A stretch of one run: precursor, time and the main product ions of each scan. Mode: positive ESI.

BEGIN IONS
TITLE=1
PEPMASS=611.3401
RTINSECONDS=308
120.086 6
169.136 15
197.133 27
198.141 5
201.125 6
217.138 6
245.115 100
246.117 12
296.200 25
342.182 15
343.185 5
355.162 5
358.214 4
395.269 10
427.268 7
455.268 14
456.274 5
472.298 7
492.324 7
555.325 5
583.327 19
584.333 7
END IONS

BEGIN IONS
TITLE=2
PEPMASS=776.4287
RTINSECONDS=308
197.135 13
215.140 6
230.116 17
245.116 100
246.118 15
296.201 12
331.169 10
342.188 8
395.265 7
397.246 8
455.272 11
472.300 6
496.318 6
583.336 33
584.337 11
608.347 7
626.365 8
707.397 9
707.431 10
708.422 8
725.425 19
726.424 10
END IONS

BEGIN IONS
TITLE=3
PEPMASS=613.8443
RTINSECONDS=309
120.081 9
169.135 15
197.130 31
201.126 9
209.095 8
212.103 7
217.135 8
227.103 8
229.158 7
245.116 100
246.118 14
296.199 29
342.183 24
343.188 7
395.269 16
427.274 13
455.268 20
456.273 7
472.297 9
492.321 8
583.328 33
584.331 10
END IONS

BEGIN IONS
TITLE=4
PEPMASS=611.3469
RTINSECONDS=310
120.080 8
169.133 15
183.148 7
195.112 9
197.128 29
201.123 9
211.144 6
212.102 6
217.133 12
227.102 7
245.113 100
246.117 10
296.196 26
342.181 20
358.212 6
395.264 11
427.271 8
455.266 15
472.292 6
492.319 6
583.324 22
584.329 8
END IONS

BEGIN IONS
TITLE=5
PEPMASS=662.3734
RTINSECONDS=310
169.133 13
183.149 6
185.164 9
197.129 11
199.106 7
229.154 27
230.119 6
244.130 8
245.113 100
246.116 9
296.196 8
297.187 8
298.177 16
342.181 11
363.176 8
369.251 6
397.245 22
455.263 14
476.260 9
496.314 17
583.322 19
584.325 10
END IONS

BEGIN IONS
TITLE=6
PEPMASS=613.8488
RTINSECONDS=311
120.079 11
169.132 12
183.149 10
195.114 7
197.129 39
201.118 12
211.144 11
212.103 8
217.132 15
227.106 11
229.154 13
245.114 100
246.115 11
296.196 21
342.180 21
395.266 15
427.262 10
455.264 18
461.285 9
492.314 10
583.326 24
584.325 7
END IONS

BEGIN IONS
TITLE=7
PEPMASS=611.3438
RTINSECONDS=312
120.078 12
136.074 14
169.134 20
183.147 14
197.126 28
201.122 12
211.142 25
217.131 17
223.155 12
229.151 10
245.112 100
246.114 16
251.149 20
296.194 17
342.178 21
358.210 9
395.262 9
427.262 12
455.262 17
492.316 12
583.320 25
584.320 9
END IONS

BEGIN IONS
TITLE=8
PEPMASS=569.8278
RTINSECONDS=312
120.079 52
136.074 41
147.073 43
171.148 36
183.150 52
185.165 40
195.116 28
199.106 36
199.144 24
211.142 58
213.144 30
213.178 27
227.107 29
229.151 37
244.091 25
244.124 80
245.079 44
245.114 100
310.213 51
342.183 31
358.213 29
455.266 60
END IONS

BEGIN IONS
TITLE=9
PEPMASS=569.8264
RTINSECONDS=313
120.077 19
171.150 19
183.155 18
185.169 30
195.109 13
199.111 23
199.141 12
209.084 12
211.142 22
213.159 25
217.129 20
227.095 14
229.154 30
244.129 18
245.116 100
246.117 16
342.178 40
358.198 18
359.188 12
427.277 15
455.273 40
472.293 16
END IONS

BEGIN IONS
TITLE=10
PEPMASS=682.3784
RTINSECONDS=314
120.088 14
147.075 27
155.082 16
183.141 14
212.102 12
212.139 13
215.133 17
217.126 24
226.103 20
226.139 31
227.104 18
229.149 64
230.161 15
244.130 100
245.106 27
245.129 34
251.153 12
325.184 16
409.235 14
409.258 16
680.234 13
680.265 11
END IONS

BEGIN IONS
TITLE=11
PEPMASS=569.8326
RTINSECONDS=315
120.082 22
171.147 17
183.148 16
185.167 36
195.111 32
197.127 17
199.104 42
213.156 21
217.133 40
226.117 20
227.102 39
229.154 36
243.133 19
245.113 100
246.120 16
342.180 45
358.207 41
427.257 27
455.265 73
456.269 16
472.296 30
555.322 17
END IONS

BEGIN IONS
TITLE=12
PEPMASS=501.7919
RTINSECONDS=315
120.081 9
127.085 18
136.074 42
155.079 30
183.150 17
185.163 46
211.144 8
213.160 34
217.134 50
218.133 7
229.154 100
230.156 13
233.123 13
240.166 7
245.129 48
251.153 11
261.124 18
268.165 8
286.177 23
383.233 35
384.235 7
399.203 20
END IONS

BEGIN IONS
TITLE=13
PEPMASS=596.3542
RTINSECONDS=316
120.079 8
130.043 7
136.075 7
147.074 25
171.150 12
211.139 10
217.132 15
226.118 9
227.099 8
229.153 13
244.127 100
245.129 24
326.198 7
342.179 29
344.186 8
413.252 12
441.247 27
442.249 9
526.336 8
540.310 7
554.329 29
555.332 13
END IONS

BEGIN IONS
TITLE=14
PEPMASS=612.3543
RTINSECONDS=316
120.079 26
171.148 88
195.113 14
197.127 14
199.109 55
199.143 100
200.147 12
217.133 24
227.103 53
229.117 29
245.124 37
342.182 46
343.184 12
344.178 61
358.216 14
427.268 19
455.263 40
456.264 12
472.288 17
555.336 13
583.331 47
584.328 23
END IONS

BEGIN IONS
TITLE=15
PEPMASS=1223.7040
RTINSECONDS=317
342.181 9
344.181 8
395.267 5
454.226 4
455.264 12
472.240 9
583.324 38
584.327 12
639.385 8
682.393 8
752.470 17
753.474 7
781.462 5
880.532 54
881.533 31
882.537 8
926.499 82
927.504 43
928.505 12
1025.566 10
1026.572 4
1223.705 100
END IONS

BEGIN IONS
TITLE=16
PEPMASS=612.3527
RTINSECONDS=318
120.079 20
171.148 76
195.112 12
197.127 12
199.107 47
199.143 100
217.133 29
227.101 63
229.117 28
245.126 38
342.180 53
344.180 79
345.184 12
358.212 16
427.268 22
455.263 41
456.268 14
472.290 21
486.271 15
555.326 14
583.322 62
584.323 25
END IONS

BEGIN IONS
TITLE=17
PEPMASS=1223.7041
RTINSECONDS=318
342.183 9
344.188 9
455.275 11
472.240 13
583.196 7
583.245 9
583.326 32
584.326 9
752.466 20
880.530 52
880.679 9
881.536 24
882.538 10
926.250 7
926.310 8
926.500 76
926.624 12
926.720 9
927.501 48
928.499 13
1025.562 14
1223.703 100
END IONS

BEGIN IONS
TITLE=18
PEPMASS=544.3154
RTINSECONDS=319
110.067 100
116.067 82
127.083 44
155.079 98
173.124 35
183.146 41
195.143 22
201.122 33
211.105 40
211.141 28
217.125 21
223.148 40
229.151 58
251.151 26
261.124 28
279.144 53
302.145 23
325.147 21
348.200 47
383.227 21
392.226 37
461.288 29
END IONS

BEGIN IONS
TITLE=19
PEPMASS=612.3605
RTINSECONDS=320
120.076 19
126.054 15
171.147 55
171.173 16
183.114 14
195.113 22
199.146 100
217.138 19
227.104 38
229.119 29
229.144 18
230.119 13
245.132 22
326.176 14
342.188 26
343.193 14
344.179 42
358.214 15
427.264 15
455.266 33
583.321 41
584.324 14
END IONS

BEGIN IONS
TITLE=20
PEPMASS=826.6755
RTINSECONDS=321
197.118 22
199.098 24
227.094 46
229.101 18
229.139 13
230.114 33
245.113 13
296.190 30
331.152 20
344.170 100
345.186 21
395.266 13
455.246 21
583.307 55
584.294 17
584.318 17
608.323 13
626.338 17
707.403 22
725.281 18
725.398 39
726.409 17
END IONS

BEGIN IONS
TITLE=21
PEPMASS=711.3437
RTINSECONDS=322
199.100 23
215.132 16
217.124 20
227.095 50
227.129 15
229.103 33
229.148 17
230.098 34
243.129 18
244.118 15
245.112 22
247.111 16
263.136 25
298.157 17
326.161 20
344.173 100
345.178 24
397.234 17
428.197 20
455.253 18
496.285 31
583.314 31
END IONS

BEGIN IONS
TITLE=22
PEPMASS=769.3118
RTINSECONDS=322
169.126 18
183.141 38
205.109 21
211.135 39
215.130 20
217.127 22
226.106 15
229.145 100
230.103 45
244.117 29
245.105 21
261.114 18
263.128 27
337.210 25
340.151 15
344.170 23
383.214 31
453.227 17
473.261 23
527.259 52
668.878 18
672.277 31
END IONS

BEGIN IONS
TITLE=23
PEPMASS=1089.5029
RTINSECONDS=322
229.149 18
230.102 14
233.118 26
261.115 49
300.179 12
344.171 15
376.173 100
377.175 20
383.213 58
384.214 13
453.192 54
454.180 37
489.253 19
600.259 59
601.251 55
602.238 15
627.328 35
628.331 20
707.363 14
713.337 37
714.330 28
725.399 12
END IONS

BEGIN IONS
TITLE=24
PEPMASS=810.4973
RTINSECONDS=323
195.109 7
197.121 6
229.138 11
229.170 12
229.198 6
230.127 6
245.127 7
263.072 19
263.117 36
263.147 35
264.108 9
264.180 6
308.199 6
360.158 97
360.214 100
361.046 7
361.145 21
361.214 23
383.220 10
638.288 10
638.366 7
638.405 8
END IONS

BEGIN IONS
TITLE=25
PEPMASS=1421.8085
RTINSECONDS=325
204.091 12
344.154 13
344.192 15
397.258 23
455.262 17
496.298 20
496.343 27
496.395 11
497.267 9
583.325 29
583.396 15
584.324 12
926.515 100
927.372 17
927.515 47
928.518 24
950.545 12
950.589 10
1078.636 19
1078.689 17
1079.639 18
1079.698 13
END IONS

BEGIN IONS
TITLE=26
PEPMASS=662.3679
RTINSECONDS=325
120.075 13
169.135 30
169.161 16
197.134 53
199.112 51
227.105 65
229.119 33
245.125 18
247.130 13
296.203 54
342.186 29
344.104 24
344.187 100
345.175 18
395.214 12
395.279 19
427.269 16
455.231 21
455.278 25
472.300 13
583.326 33
584.329 17
END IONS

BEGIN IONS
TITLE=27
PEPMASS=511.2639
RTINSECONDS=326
130.046 10
130.062 16
227.057 67
227.108 98
227.142 99
227.193 32
228.065 18
228.092 26
228.168 19
229.121 14
229.168 15
255.003 12
255.078 100
255.114 76
255.187 41
256.167 10
256.196 10
283.078 24
283.109 26
283.133 24
343.152 11
363.171 10
END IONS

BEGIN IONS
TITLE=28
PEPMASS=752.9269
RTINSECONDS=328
136.070 10
155.057 9
211.153 11
217.084 10
217.114 16
229.152 48
234.143 10
245.094 10
245.127 9
263.138 74
264.131 15
344.183 11
360.181 100
360.215 74
361.161 15
361.195 33
361.246 22
383.224 13
621.989 13
622.052 10
627.337 12
638.352 11
END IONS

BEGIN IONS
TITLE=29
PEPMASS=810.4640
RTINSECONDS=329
183.143 5
197.130 7
200.144 9
228.130 4
229.124 4
229.157 8
244.132 12
245.119 5
263.140 51
264.144 7
264.162 7
308.203 4
342.219 4
360.194 100
361.200 25
383.222 4
409.240 5
459.253 6
537.298 4
620.368 4
638.355 8
639.357 5
END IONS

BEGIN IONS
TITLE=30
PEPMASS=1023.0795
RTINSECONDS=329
197.121 4
263.142 23
264.152 4
340.158 7
360.197 100
361.198 22
362.206 3
425.279 3
453.240 8
453.274 6
459.255 5
635.352 3
636.369 4
638.355 4
638.408 4
653.379 12
END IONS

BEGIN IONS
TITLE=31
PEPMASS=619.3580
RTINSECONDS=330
185.163 33
199.108 14
213.161 25
217.130 14
227.101 23
245.125 12
331.957 17
342.173 14
344.183 27
393.963 20
413.975 13
415.965 16
455.266 12
455.978 18
475.990 28
477.990 35
539.865 14
540.002 100
540.097 17
540.143 17
558.015 32
583.323 19
END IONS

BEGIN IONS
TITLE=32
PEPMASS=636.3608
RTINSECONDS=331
120.078 34
121.076 25
136.070 26
166.082 47
171.153 43
199.105 45
217.116 20
217.142 19
227.102 71
229.153 23
245.123 36
342.176 35
358.209 23
427.256 22
455.265 57
456.282 22
472.294 23
486.274 26
491.253 25
583.319 100
584.297 26
584.335 33
END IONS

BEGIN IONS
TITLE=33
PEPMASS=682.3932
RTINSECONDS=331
110.066 11
169.127 11
173.130 22
195.110 11
197.127 25
226.116 25
229.155 13
230.111 17
263.136 92
264.135 13
331.156 13
340.162 36
341.175 11
342.190 11
344.173 15
360.189 100
361.197 20
453.245 42
455.265 13
537.300 15
635.356 14
653.338 13
END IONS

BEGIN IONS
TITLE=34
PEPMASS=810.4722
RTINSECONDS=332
169.132 4
183.155 5
197.125 4
200.141 8
228.134 5
229.151 9
244.126 6
263.134 42
264.138 12
284.133 4
308.197 12
360.195 100
361.201 23
362.201 5
383.215 6
383.243 5
383.272 4
409.248 4
537.310 5
610.376 4
638.361 11
639.357 4
END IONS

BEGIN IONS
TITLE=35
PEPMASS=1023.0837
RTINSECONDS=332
195.101 3
203.097 4
230.127 3
263.141 12
264.132 4
360.190 100
360.324 4
361.127 3
361.190 18
453.242 4
459.257 7
635.343 5
636.342 4
638.355 5
653.358 12
654.349 6
933.543 4
END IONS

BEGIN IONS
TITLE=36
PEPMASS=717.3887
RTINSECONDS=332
120.078 11
169.133 37
197.124 11
217.133 13
227.103 13
229.154 15
245.110 100
246.110 14
292.132 12
310.136 22
342.174 22
381.212 28
409.207 43
410.201 13
455.248 20
455.278 16
472.282 13
508.274 36
583.316 39
584.304 16
585.311 9
607.365 10
END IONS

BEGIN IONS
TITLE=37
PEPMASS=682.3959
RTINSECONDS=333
169.125 30
169.156 17
173.132 27
183.155 21
197.127 30
203.078 14
211.141 23
215.140 17
226.113 17
226.128 22
228.096 14
229.114 17
229.155 24
263.086 17
263.143 40
268.217 14
296.200 15
340.146 34
340.172 38
360.191 100
453.275 22
638.362 21
END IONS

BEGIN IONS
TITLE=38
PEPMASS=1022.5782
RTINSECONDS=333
195.108 5
203.106 3
245.129 4
263.143 19
264.154 3
340.159 6
344.185 3
360.076 3
360.191 100
361.195 24
362.207 3
426.220 3
453.243 7
459.237 4
459.272 7
460.258 3
583.330 4
620.332 3
635.346 5
653.356 11
654.333 5
END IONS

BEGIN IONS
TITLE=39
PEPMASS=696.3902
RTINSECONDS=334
120.079 10
126.054 8
155.114 9
195.109 9
200.138 58
201.134 7
217.131 10
228.139 12
245.113 100
246.116 14
308.194 10
342.182 23
427.261 10
455.265 19
456.262 8
472.286 14
486.261 7
537.311 7
583.321 26
583.386 13
584.327 10
638.370 13
END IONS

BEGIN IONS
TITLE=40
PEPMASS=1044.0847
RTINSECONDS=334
200.138 5
245.115 100
246.114 10
342.166 6
355.162 5
373.140 5
373.184 7
455.231 7
455.277 7
472.311 5
583.342 29
583.445 6
584.343 12
638.359 5
827.448 35
828.298 6
828.438 19
829.479 5
865.490 7
1032.599 7
1032.682 5
1033.654 4
END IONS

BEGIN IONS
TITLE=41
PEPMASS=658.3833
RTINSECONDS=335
120.073 19
169.133 23
195.107 15
199.154 15
211.142 18
217.134 21
217.158 14
227.105 17
245.106 100
245.172 21
246.117 19
308.191 18
342.181 32
343.185 15
344.206 15
409.270 15
427.267 19
455.265 44
472.313 14
583.304 38
584.283 15
584.355 18
END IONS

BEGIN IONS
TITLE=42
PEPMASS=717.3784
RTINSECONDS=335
116.070 13
169.128 19
183.148 17
200.136 17
211.142 13
217.130 16
229.152 38
230.111 14
230.156 15
244.129 12
245.117 100
263.129 17
310.135 21
326.217 13
337.226 14
342.195 14
344.185 16
409.211 29
455.260 18
472.288 12
583.317 23
584.339 16
END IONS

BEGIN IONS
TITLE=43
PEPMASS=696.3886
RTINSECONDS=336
120.080 10
155.118 10
169.131 7
183.115 8
195.114 7
200.139 49
201.142 7
217.134 7
228.134 10
245.114 100
246.118 12
342.181 20
427.270 9
455.267 14
472.296 8
486.270 6
537.302 7
555.343 7
583.327 32
584.327 11
620.346 7
638.353 17
END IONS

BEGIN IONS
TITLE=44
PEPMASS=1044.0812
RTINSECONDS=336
245.112 100
246.116 12
308.199 3
342.182 7
355.158 6
356.147 4
373.174 6
455.266 8
472.292 5
555.329 3
583.320 30
584.333 10
638.349 5
682.381 4
827.427 37
828.433 18
829.427 4
865.476 6
866.475 4
1032.609 6
1033.628 4
END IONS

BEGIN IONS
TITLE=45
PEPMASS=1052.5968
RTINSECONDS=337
200.137 7
245.110 100
246.103 9
246.118 9
308.190 7
342.181 6
356.150 7
373.166 9
455.263 7
583.318 26
584.313 10
638.341 7
827.431 37
828.421 22
829.411 6
926.506 6
940.913 7
941.023 17
941.502 21
941.983 6
942.018 6
1032.613 7
END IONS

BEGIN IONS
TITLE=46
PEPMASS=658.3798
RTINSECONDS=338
120.079 10
183.141 14
188.048 10
188.068 9
197.109 9
199.099 10
209.095 8
211.142 12
217.126 18
245.116 100
246.108 14
342.185 19
427.281 11
455.262 14
472.235 9
472.273 12
473.279 11
487.267 8
537.313 8
583.321 34
584.344 10
638.325 8
END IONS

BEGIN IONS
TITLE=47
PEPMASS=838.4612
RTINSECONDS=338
226.116 8
245.116 100
246.121 13
296.182 5
340.160 16
342.181 12
453.244 12
454.257 5
455.212 5
455.273 12
456.275 5
583.330 32
584.324 9
635.338 5
638.362 8
653.364 15
654.352 6
654.386 5
821.426 15
822.444 8
827.422 12
828.451 8
END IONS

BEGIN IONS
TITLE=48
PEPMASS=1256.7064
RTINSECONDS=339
245.114 100
246.115 13
340.178 8
355.163 12
373.161 12
373.184 11
453.244 15
455.264 15
583.319 50
584.336 15
635.358 16
636.327 13
653.356 37
654.375 17
827.430 88
827.593 10
828.408 44
829.422 14
829.462 11
926.484 11
1032.583 10
1032.628 11
END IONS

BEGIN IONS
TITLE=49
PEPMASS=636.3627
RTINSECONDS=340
115.080 23
120.078 40
155.079 32
183.150 42
199.106 70
211.142 36
217.134 38
219.151 39
227.104 100
229.119 34
229.151 23
245.124 54
247.142 51
340.163 20
341.165 23
342.179 23
344.178 68
381.249 23
427.265 26
455.270 32
583.327 31
584.340 22
END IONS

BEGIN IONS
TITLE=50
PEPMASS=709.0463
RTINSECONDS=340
141.105 25
155.120 20
169.127 18
183.147 41
195.112 16
197.120 15
200.137 100
201.122 16
210.101 20
211.142 22
228.138 22
229.155 67
230.113 16
245.112 39
296.192 15
308.189 21
325.187 16
454.220 30
632.998 57
633.333 57
633.673 45
634.004 14
END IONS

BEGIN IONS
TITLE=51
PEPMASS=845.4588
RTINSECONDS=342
173.126 7
226.119 7
229.152 10
230.111 7
245.115 100
246.116 11
296.196 7
340.164 19
342.184 12
425.254 7
427.270 6
453.251 13
455.271 13
583.331 20
584.333 12
635.364 9
638.351 12
653.366 14
749.432 7
827.435 9
843.228 6
843.412 54
END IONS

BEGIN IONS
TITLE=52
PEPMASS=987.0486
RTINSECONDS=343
209.081 7
245.110 100
246.114 17
342.137 8
342.205 10
356.132 8
356.161 8
373.183 7
455.259 10
455.301 8
472.282 7
555.316 7
583.294 28
583.331 29
584.277 9
584.357 16
650.365 7
682.372 7
827.419 33
827.480 13
828.410 14
985.467 11
END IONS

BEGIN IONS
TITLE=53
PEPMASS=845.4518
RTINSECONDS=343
169.133 9
197.132 14
226.114 16
227.097 11
229.150 25
245.114 93
246.109 12
340.155 25
342.180 19
409.204 11
425.248 9
453.254 14
455.255 16
583.316 21
584.344 9
653.331 11
653.375 13
749.363 9
827.394 14
827.476 15
828.402 9
843.405 100
END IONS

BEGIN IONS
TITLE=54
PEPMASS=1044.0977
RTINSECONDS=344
229.160 5
245.111 100
246.114 14
342.175 10
344.177 10
355.160 8
373.116 5
455.259 12
472.287 6
486.256 5
583.237 12
583.320 26
584.328 11
584.400 6
827.339 16
827.399 35
827.536 11
828.293 5
828.446 20
926.486 5
1032.583 8
1032.651 6
END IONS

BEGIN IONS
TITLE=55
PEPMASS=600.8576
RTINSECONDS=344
110.070 13
127.082 20
155.081 27
183.149 12
184.154 9
185.155 10
211.145 7
217.129 15
223.140 11
229.153 100
230.156 12
235.142 7
245.125 15
251.143 19
284.136 7
302.151 8
348.202 23
365.211 9
383.221 17
392.224 14
399.192 9
558.343 7
END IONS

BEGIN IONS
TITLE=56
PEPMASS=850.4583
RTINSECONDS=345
126.050 12
171.148 12
174.132 12
183.147 17
197.124 16
215.135 13
217.134 12
226.117 34
229.153 70
245.110 100
246.117 25
340.159 32
344.175 24
365.211 14
453.237 15
583.316 27
635.850 15
653.348 12
749.913 15
784.059 13
784.403 16
850.446 15
END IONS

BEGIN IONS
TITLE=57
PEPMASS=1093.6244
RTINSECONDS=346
199.106 7
227.102 19
229.115 6
326.170 4
342.181 4
344.180 100
345.182 18
454.228 5
455.264 6
472.239 6
472.289 4
583.323 21
584.326 9
585.328 3
638.348 5
865.475 5
926.496 44
927.500 25
928.501 9
1025.564 4
1032.614 7
1033.610 4
END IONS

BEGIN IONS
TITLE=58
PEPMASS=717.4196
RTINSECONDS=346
197.127 25
199.107 36
211.142 19
217.132 23
227.102 86
229.117 45
229.153 34
245.123 19
247.130 14
303.202 14
310.212 48
326.171 20
344.177 100
345.183 30
381.282 16
409.279 38
427.271 16
455.258 21
473.239 13
508.349 30
583.321 34
584.341 25
END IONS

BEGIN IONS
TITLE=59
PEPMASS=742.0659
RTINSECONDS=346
141.101 8
155.115 13
183.113 15
183.147 15
199.108 5
200.138 100
201.141 8
211.142 8
227.106 9
228.131 19
229.148 7
344.179 17
474.752 8
583.326 7
633.663 6
633.994 7
638.353 9
666.016 49
666.353 43
666.691 29
667.024 14
667.358 7
END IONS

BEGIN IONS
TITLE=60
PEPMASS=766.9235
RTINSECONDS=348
169.132 43
197.128 12
199.107 23
227.102 33
229.118 15
245.127 14
292.129 16
310.139 38
342.181 23
344.181 87
345.184 16
381.213 47
409.208 100
410.209 21
455.264 23
472.289 15
480.283 26
508.276 92
509.279 28
583.325 75
584.325 28
607.344 25
END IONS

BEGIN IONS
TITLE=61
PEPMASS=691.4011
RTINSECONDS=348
183.149 31
195.109 25
197.128 17
199.108 54
211.144 27
217.131 28
227.103 53
229.116 24
245.125 24
296.196 17
308.195 30
342.180 63
344.181 92
367.212 17
427.274 19
455.263 40
472.292 24
473.292 17
583.323 100
584.324 38
585.327 17
638.356 29
END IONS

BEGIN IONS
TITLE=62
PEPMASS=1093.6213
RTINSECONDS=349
199.108 6
227.102 21
229.118 6
247.128 5
308.196 3
342.181 5
344.182 100
345.185 19
454.232 5
455.266 7
472.241 8
472.291 3
583.324 27
584.327 9
638.355 6
865.476 6
926.499 45
927.503 25
928.507 8
1025.570 4
1032.612 7
1033.611 4
END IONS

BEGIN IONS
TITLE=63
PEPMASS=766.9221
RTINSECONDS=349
169.133 44
197.128 14
199.107 24
227.102 43
229.118 17
245.123 14
292.129 16
310.139 42
342.182 25
344.181 89
345.183 16
381.214 61
409.209 100
410.211 23
455.265 31
480.282 26
508.277 84
509.281 25
555.329 14
583.323 78
584.328 25
607.345 22
END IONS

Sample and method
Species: Staphylococcus aureus
Mass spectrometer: impact
This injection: strain: LAC; method: positive polarity, MS2; time: 1.5 h; medium: CA-MHB
Study: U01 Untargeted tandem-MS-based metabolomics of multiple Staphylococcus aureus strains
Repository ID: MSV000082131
